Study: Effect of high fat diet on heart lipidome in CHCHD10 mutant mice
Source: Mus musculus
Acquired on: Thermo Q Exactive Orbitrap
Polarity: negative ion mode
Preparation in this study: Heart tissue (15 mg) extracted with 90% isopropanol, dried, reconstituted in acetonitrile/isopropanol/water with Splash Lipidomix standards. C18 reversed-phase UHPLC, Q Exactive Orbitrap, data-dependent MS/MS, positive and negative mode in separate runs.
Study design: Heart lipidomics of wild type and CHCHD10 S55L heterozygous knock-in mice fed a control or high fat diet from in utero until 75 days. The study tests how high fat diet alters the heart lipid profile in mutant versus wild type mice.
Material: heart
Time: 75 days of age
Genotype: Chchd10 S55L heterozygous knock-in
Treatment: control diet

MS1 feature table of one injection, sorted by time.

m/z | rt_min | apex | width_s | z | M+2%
311.168 | 16.77 | 3.2e5 | 9 | - | -
856.589 | 16.79 | 2.5e5 | 8 | - | -
846.470 | 16.79 | 2.4e5 | 7 | - | -
205.148 | 16.79 | 2.3e5 | 7 | - | -
231.931 | 16.81 | 3.3e5 | 10 | - | -
822.531 | 16.81 | 2.6e5 | 9 | - | -
693.997 | 16.83 | 4.0e5 | 18 | - | -
825.506 | 16.83 | 3.4e5 | 8 | - | -
1565.959 | 16.83 | 3.2e5 | 9 | - | -
880.598 | 16.83 | 3.2e5 | 24 | - | -
1596.100 | 16.83 | 3.2e5 | 5 | - | -
726.510 | 16.83 | 2.2e5 | 6 | - | -
1266.982 | 16.83 | 2.1e5 | 8 | - | -
851.521 | 16.85 | 1.7e5 | 6 | - | -
758.512 | 16.89 | 5.1e5 | 8 | 1 | -
902.553 | 16.91 | 2.1e5 | 9 | - | -
585.329 | 16.93 | 3.4e5 | 8 | - | -
1584.121 | 16.94 | 3.0e5 | 8 | 1 | -
854.529 | 16.94 | 2.4e5 | 6 | - | -
200.893 | 16.96 | 3.0e5 | 11 | - | -
200.768 | 16.96 | 1.4e5 | 11 | - | -
772.529 | 16.98 | 4.6e5 | 13 | - | -
801.959 | 16.98 | 4.2e5 | 10 | 2 | -
1537.050 | 16.98 | 1.2e5 | 7 | - | -
200.519 | 16.98 | 1.1e5 | 6 | - | -
699.496 | 17.00 | 3.8e5 | 7 | - | -
932.519 | 17.00 | 2.7e5 | 10 | - | -
1577.112 | 17.00 | 2.6e5 | 7 | - | -
803.144 | 17.02 | 2.9e5 | 6 | - | -
1594.106 | 17.04 | 5.2e5 | 10 | - | -
215.390 | 17.04 | 8.4e4 | 11 | - | -
1496.041 | 17.06 | 4.9e5 | 9 | 1 | -
827.943 | 17.06 | 2.1e5 | 14 | - | -
203.855 | 17.06 | 1.9e5 | 9 | - | -
929.537 | 17.08 | 3.9e5 | 14 | 1 | -
1595.108 | 17.10 | 4.6e5 | 13 | 1 | -
207.146 | 17.10 | 3.9e5 | 11 | - | -
878.554 | 17.10 | 3.2e5 | 9 | 1 | -
829.645 | 17.10 | 2.8e5 | 8 | - | -
890.592 | 17.10 | 2.3e5 | 10 | - | -
